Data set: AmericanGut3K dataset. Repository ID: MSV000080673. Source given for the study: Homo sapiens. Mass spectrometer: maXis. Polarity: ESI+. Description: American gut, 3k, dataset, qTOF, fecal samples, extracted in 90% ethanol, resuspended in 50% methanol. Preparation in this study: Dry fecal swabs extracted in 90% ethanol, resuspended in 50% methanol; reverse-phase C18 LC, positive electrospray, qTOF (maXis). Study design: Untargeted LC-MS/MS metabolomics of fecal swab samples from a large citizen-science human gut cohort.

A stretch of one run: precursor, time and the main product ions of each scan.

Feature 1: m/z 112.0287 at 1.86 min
75.011:11 84.016:25 88.001:5 88.952:9 90.014:6 91.019:5 93.021:70 94.022:6 97.010:11 99.020:62 102.967:6 106.998:9 112.028:100

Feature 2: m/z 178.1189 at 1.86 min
100.993:7 114.951:7 116.974:4 119.051:23 119.955:4 128.950:6 131.000:12 149.009:16 149.962:5 150.014:7 159.945:4 166.010:9 167.020:5 178.121:100

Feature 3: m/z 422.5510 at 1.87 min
118.995:36 131.002:94 132.006:64 137.011:36 149.014:100 156.906:37 167.026:70 198.030:36 209.953:71 223.939:53 245.933:40 247.989:44 289.934:36 314.148:70 316.941:40 351.960:40 358.924:39 377.028:56 385.297:56 386.023:96 391.874:40 405.005:56

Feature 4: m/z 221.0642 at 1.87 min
107.052:7 118.041:6 118.997:6 154.933:5 166.030:8 185.080:10 186.089:37 221.060:100

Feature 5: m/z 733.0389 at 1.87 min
98.978:17 115.037:21 130.999:24 149.015:15 167.014:15 182.973:16 265.944:18 290.105:13 339.817:15 377.009:25 380.185:15 454.905:17 455.987:22 496.911:17 528.905:16 581.169:26 600.496:18 602.014:28 614.798:16 622.026:86 644.016:100 645.023:15

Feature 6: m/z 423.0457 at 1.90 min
120.004:24 130.999:57 149.015:53 151.011:18 223.048:34 225.961:30 243.942:32 245.932:44 248.910:24 254.926:39 267.943:22 269.940:18 289.941:20 298.857:21 312.946:27 329.056:21 377.020:100 386.023:32 387.948:20 391.969:23 393.967:28 395.098:28

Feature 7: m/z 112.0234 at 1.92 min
84.015:15 90.016:8 93.020:100 94.019:9 99.021:57

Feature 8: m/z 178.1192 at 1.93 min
82.980:14 112.990:19 117.066:13 118.924:12 119.050:56 120.051:18 131.006:58 137.017:17 137.972:13 138.968:23 149.013:100 152.113:20 158.966:24 167.025:99 168.025:18

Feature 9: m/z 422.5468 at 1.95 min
98.974:13 117.087:18 131.001:17 149.011:81 167.021:20 167.942:13 185.039:17 221.933:15 246.921:13 289.966:17 303.005:15 315.043:14 329.962:13 332.951:14 333.392:16 370.008:18 372.909:24 377.012:100 383.220:14 386.025:18 393.976:38 397.036:18

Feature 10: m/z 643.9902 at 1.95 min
131.002:48 214.845:85 336.906:73 358.937:73 372.872:97 402.804:82 430.877:88 441.376:58 445.299:48 458.926:79 472.982:55 486.850:88 490.894:64 500.822:100 501.868:67 520.901:91 532.843:76 533.835:76 540.737:52 555.122:100 575.156:97 622.049:55

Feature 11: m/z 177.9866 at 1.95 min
91.056:42 92.058:19 116.983:18 119.047:100 130.002:25 130.999:29 149.014:22 151.978:15 167.027:25

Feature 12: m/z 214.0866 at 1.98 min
84.958:9 121.021:9 125.990:24 156.042:8 170.944:7 186.053:12 190.003:8 202.050:13 210.120:5 212.071:13 214.088:100

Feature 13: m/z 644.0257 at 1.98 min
300.914:73 318.790:68 335.034:51 345.319:62 360.772:59 401.183:49 435.955:89 487.889:54 496.416:57 500.071:46 517.896:59 535.897:95 596.753:57 604.721:100 642.157:54

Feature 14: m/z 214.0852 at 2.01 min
133.919:7 143.990:7 149.936:6 158.058:6 172.960:7 185.044:9 186.047:13 186.868:8 187.065:11 192.958:9 214.088:100

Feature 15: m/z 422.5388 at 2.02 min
98.972:38 100.990:39 129.964:32 131.005:79 149.013:100 167.021:98 228.976:26 232.921:35 245.937:25 247.933:25 254.954:25 267.937:25 269.974:32 305.022:26 328.750:26 357.219:27 377.014:74 379.345:46 386.001:41 386.028:44 396.990:39 412.385:48

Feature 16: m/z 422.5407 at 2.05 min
98.981:29 112.988:24 131.002:60 149.012:100 151.005:31 167.021:48 167.936:30 212.916:30 227.198:32 231.907:30 248.912:22 278.284:26 322.707:30 339.997:29 342.923:22 375.966:29 376.457:34 377.025:81 378.953:23 386.021:22 386.328:26 401.132:30

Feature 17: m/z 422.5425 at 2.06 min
74.977:25 120.978:21 131.001:64 132.008:20 149.011:100 151.009:32 167.023:45 168.036:30 228.909:23 243.935:21 250.886:24 277.095:18 315.084:21 329.002:22 348.821:28 376.448:20 377.015:76 378.015:27 386.023:47 391.915:25 395.029:35 397.034:37

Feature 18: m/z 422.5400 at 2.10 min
131.003:28 149.013:49 151.006:8 167.020:28 199.956:8 227.925:16 237.179:9 248.967:10 287.956:20 300.928:10 311.947:15 318.924:9 320.957:12 332.994:15 348.956:9 356.904:11 357.204:8 361.037:9 376.756:9 377.017:100 386.027:11 397.035:9

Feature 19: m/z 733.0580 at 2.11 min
149.012:16 199.054:15 246.984:16 309.949:15 340.001:13 349.002:18 365.351:12 377.005:22 387.809:15 412.329:12 487.925:14 518.873:15 540.005:19 583.928:18 602.023:37 611.997:13 616.142:20 622.031:100 623.014:18 635.447:14 644.013:88 698.015:12

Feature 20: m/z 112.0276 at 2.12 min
84.020:8 90.016:8 93.020:100 97.025:11 99.020:28 102.027:15 109.018:7 112.029:61

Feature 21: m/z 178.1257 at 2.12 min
91.054:14 98.973:4 119.047:8 131.001:14 132.004:5 148.973:5 149.016:32 158.943:6 161.059:6 166.998:4 167.019:8 178.123:100

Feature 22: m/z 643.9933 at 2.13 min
265.109:56 275.986:72 312.942:56 367.805:65 418.819:42 440.992:53 465.044:63 479.998:51 480.458:49 498.804:42 500.856:72 508.924:100 515.346:44 547.942:81 548.788:37 553.793:49 554.772:56 570.216:40 582.008:44 602.033:47 622.039:37

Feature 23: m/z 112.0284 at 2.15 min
75.012:21 84.015:20 88.952:5 90.019:6 92.996:6 93.021:51 99.021:28 102.027:5 103.024:5 107.010:5 108.025:4 108.954:5 112.029:100

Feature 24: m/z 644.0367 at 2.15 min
210.850:63 240.958:58 245.950:66 255.060:50 298.936:66 302.995:74 312.831:55 323.902:58 332.392:97 370.921:50 388.456:74 391.724:53 407.013:47 421.938:45 431.260:100 489.156:61 513.668:100 514.900:58 522.411:92 536.718:66 536.972:66 575.198:58

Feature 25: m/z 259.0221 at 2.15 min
121.102:11 131.000:37 149.010:25 154.090:5 159.083:9 160.909:9 166.978:24 167.022:19 184.992:33 186.991:10 195.096:10 203.000:21 204.994:15 223.047:100 259.020:7

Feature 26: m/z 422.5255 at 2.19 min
131.000:100 149.016:65 167.021:50 171.918:26 178.071:23 190.966:24 216.942:28 242.985:23 243.948:23 244.891:22 250.940:23 271.994:22 292.927:37 331.954:35 347.007:27 355.206:30 376.738:49 376.897:27 377.017:85 386.028:26 391.985:24 415.978:44

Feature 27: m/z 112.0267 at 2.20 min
84.016:20 93.020:100 99.021:40 100.013:4 100.990:6 103.027:8 107.011:5 112.028:65

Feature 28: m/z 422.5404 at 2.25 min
80.947:20 100.989:14 112.991:20 131.002:63 133.083:13 145.996:14 149.013:100 167.020:59 210.926:13 212.913:14 241.013:19 245.935:13 250.981:17 268.987:26 327.956:16 331.954:14 332.952:22 342.068:17 377.020:62 382.768:14 393.226:15 393.977:24

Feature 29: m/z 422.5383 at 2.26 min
82.984:23 87.042:25 131.001:100 167.024:44 188.039:24 195.018:32 226.917:24 245.938:39 287.942:25 306.072:25 328.866:23 329.960:22 330.062:27 332.934:23 333.947:39 337.179:22 353.948:29 354.223:26 377.020:52 386.036:59 394.952:25 408.780:26

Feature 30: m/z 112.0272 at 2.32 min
81.010:9 82.980:9 84.017:9 90.015:9 93.019:66 98.005:8 99.021:81 112.028:100

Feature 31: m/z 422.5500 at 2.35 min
98.976:16 103.011:21 112.993:33 131.001:100 149.012:78 167.020:25 169.816:22 269.944:15 286.944:24 297.970:17 306.945:18 317.005:19 376.761:22 376.988:15 377.017:74 378.022:18 386.021:19 388.773:15 392.296:17 397.023:16 397.050:20 398.238:18

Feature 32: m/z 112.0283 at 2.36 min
75.010:5 84.014:21 88.953:6 89.002:7 93.020:71 94.022:5 97.015:9 98.911:5 99.022:43 100.024:5 100.993:3 102.027:6 103.024:17 106.021:6 107.013:6 108.027:4 109.020:5 112.029:100

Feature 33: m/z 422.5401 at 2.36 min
86.976:14 116.984:21 131.002:48 149.014:51 153.007:18 254.921:14 268.986:18 285.011:14 285.952:15 289.686:18 309.950:16 319.046:24 328.035:24 329.972:21 337.035:26 365.202:15 376.398:15 376.689:16 377.015:100 393.981:18 403.024:14 418.286:21

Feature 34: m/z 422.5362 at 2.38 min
131.001:46 149.014:80 167.025:13 168.024:14 172.997:11 187.943:12 208.921:12 211.089:11 227.921:19 229.923:15 234.027:11 245.938:12 246.994:16 250.914:15 329.206:12 363.207:14 373.967:13 377.017:100 377.775:15 386.029:13 393.964:19 397.015:18

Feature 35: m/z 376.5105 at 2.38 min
149.012:65 195.120:71 214.892:71 215.911:56 217.886:91 218.858:53 220.810:47 224.963:100 227.195:62 235.903:94 237.909:74 269.938:65 275.011:74 283.886:79 284.081:76 287.025:74 299.188:56 329.966:71 330.932:79 331.950:65 335.168:56

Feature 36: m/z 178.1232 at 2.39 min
107.070:9 117.115:11 119.046:11 120.988:7 130.998:12 148.990:8 149.013:18 150.017:8 151.029:9 154.944:6 167.021:14 169.022:6 172.978:5 178.126:100

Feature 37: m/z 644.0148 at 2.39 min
132.969:9 263.143:8 293.991:6 304.848:7 317.035:6 347.389:10 386.959:5 389.997:7 395.759:8 441.977:8 506.451:9 516.120:6 523.190:13 525.769:6 592.816:7 622.038:9 644.010:100

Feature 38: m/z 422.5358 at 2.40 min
98.974:23 131.001:24 149.013:100 167.021:22 171.015:12 173.960:16 214.932:19 227.200:17 267.055:17 268.072:15 270.915:15 290.923:22 304.107:15 315.974:16 376.672:14 376.972:13 377.013:31 378.017:32 383.998:15 386.023:26 387.101:17 397.027:23

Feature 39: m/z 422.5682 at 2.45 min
86.977:61 99.990:27 131.003:87 149.011:100 167.019:69 179.997:30 245.934:26 247.954:43 251.967:31 307.093:27 307.998:30 328.907:59 350.320:28 353.065:43 364.925:28 369.967:27 376.706:41 377.018:98 397.005:26 407.334:31 413.969:27 415.982:32

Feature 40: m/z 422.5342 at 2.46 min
82.984:16 98.980:16 119.002:14 130.998:26 149.010:100 167.020:33 169.025:27 182.966:15 185.950:16 239.138:25 243.940:53 246.963:15 294.956:15 305.871:15 363.958:14 376.005:16 376.754:16 376.914:23 377.018:90 379.903:28 380.667:17 385.924:13

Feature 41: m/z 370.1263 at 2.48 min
84.083:10 133.086:6 164.098:6 172.998:6 177.113:5 206.836:8 244.929:9 245.987:9 265.981:5 266.941:7 273.114:5 277.967:8 282.975:7 296.092:7 311.832:9 335.270:7 335.979:9 350.166:7 351.160:5 352.958:5 368.176:5 370.124:100

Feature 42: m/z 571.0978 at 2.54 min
279.089:6 293.015:21 301.073:100 302.076:16 303.070:4 363.010:3

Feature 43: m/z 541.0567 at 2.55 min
108.044:3 156.011:50 157.015:5 158.008:2 271.032:100 272.035:11 273.029:9

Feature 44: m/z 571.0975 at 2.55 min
293.014:19 294.014:2 295.011:3 301.073:100 302.075:18 303.074:4

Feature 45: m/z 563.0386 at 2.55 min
156.011:10 157.015:3 231.995:3 253.985:3 271.032:28 272.036:2 279.090:11 280.098:3 290.009:4 293.013:100 294.016:11 295.009:6 308.978:2 311.026:5 326.990:3 344.998:12 363.012:8 364.011:3

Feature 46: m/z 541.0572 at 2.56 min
108.045:2 116.028:3 156.012:54 157.014:4 271.032:100 272.033:13 273.027:9

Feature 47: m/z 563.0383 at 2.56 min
156.012:12 231.992:2 271.032:18 272.000:3 272.039:3 273.027:2 279.096:3 290.012:3 293.013:100 294.012:15 295.010:10 308.983:2 311.025:7 326.989:2 345.000:9 346.012:2 347.005:3 363.008:12

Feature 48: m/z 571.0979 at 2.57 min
226.022:2 293.014:19 294.019:2 301.073:100 302.075:19 303.070:4 304.067:2

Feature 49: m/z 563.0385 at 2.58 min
156.011:3 205.052:2 271.031:11 293.015:100 294.015:15 295.013:5 311.020:6 326.987:7 344.999:5 363.012:5 392.906:2 460.456:2 480.517:2

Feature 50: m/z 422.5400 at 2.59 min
108.047:19 119.002:18 149.010:23 167.024:28 180.978:21 238.949:18 247.935:27 298.680:19 317.048:24 336.964:18 348.997:19 353.973:21 354.939:26 355.034:21 363.161:19 363.674:22 370.322:25 370.949:19 373.955:20 376.222:18 377.023:100 413.983:18

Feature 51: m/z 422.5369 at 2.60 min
82.980:15 122.098:15 130.997:35 149.013:25 167.020:50 171.015:16 218.895:21 222.994:15 224.988:24 230.923:17 243.937:32 274.933:15 290.923:16 291.980:24 293.986:18 317.831:21 318.992:20 326.880:15 332.012:15 377.018:100 379.124:17 394.763:32

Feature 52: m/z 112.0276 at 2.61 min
84.015:12 90.017:18 93.021:100 99.020:59 103.018:8 110.018:8 112.028:74

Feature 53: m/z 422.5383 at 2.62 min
99.987:13 131.002:15 149.011:25 167.023:42 210.092:15 225.924:15 228.929:13 229.918:15 247.931:14 270.939:13 290.035:15 305.968:14 317.999:18 339.953:12 349.960:13 350.952:16 357.217:16 368.993:14 373.975:13 377.018:100 378.735:15 386.026:24

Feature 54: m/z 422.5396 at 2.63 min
82.984:20 100.995:26 102.966:19 131.002:31 132.000:20 138.824:29 149.010:100 151.021:19 156.903:20 167.024:68 168.969:19 269.939:28 287.950:29 303.971:34 335.020:19 364.850:49 371.970:19 374.974:20 376.975:21 377.014:56 381.269:19 397.021:20

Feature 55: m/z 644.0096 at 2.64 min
220.952:11 228.911:10 248.955:13 250.965:8 260.993:6 388.955:13 392.880:5 410.230:11 453.871:8 501.496:10 511.273:7 542.953:8 548.987:13 557.910:6 565.927:7 579.151:6 590.845:13 591.404:8 634.238:9 644.011:100

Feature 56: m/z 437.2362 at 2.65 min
104.039:6 211.041:3 246.929:3 275.971:7 288.933:7 289.140:4 294.841:5 330.930:6 341.038:5 353.935:6 361.221:5 363.032:6 376.822:5 388.837:4 394.408:4 401.025:3 402.983:3 413.026:5 421.066:4 421.219:3 428.945:7 437.236:100

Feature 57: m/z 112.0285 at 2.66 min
83.083:4 84.015:23 85.063:4 88.005:5 90.017:11 93.020:66 97.112:4 99.022:33 103.124:5 106.013:4 110.017:5 112.029:100

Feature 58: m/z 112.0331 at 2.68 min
75.046:6 90.016:8 93.020:100 94.021:8 97.020:8 99.020:18

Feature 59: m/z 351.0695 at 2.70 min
113.970:6 132.059:8 164.981:6 168.976:7 173.093:59 174.097:12 189.007:6 191.030:7 199.163:7 205.084:10 222.995:7 246.924:7 249.053:6 252.839:9 279.058:8 287.107:7 295.030:8 298.106:7 326.009:8 328.741:7 349.090:7 351.070:100

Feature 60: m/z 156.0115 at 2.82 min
80.047:4 92.050:83 106.993:3 108.045:81 109.049:5 110.059:7 120.056:3 156.013:100

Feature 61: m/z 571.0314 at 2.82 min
108.044:2 156.012:52 157.014:3 285.020:100 286.025:11 287.018:36 288.019:3

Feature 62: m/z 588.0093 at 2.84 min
156.011:12 285.021:24 287.019:7 301.077:2 307.004:100 308.006:5 309.002:3 312.995:3 325.011:3 340.981:5 358.987:7 377.002:7 377.989:2 447.008:4

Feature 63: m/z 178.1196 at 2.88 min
84.960:95 91.055:38 112.992:48 119.050:33 131.086:30 137.020:43 149.012:63 156.998:100 161.093:40 167.022:32
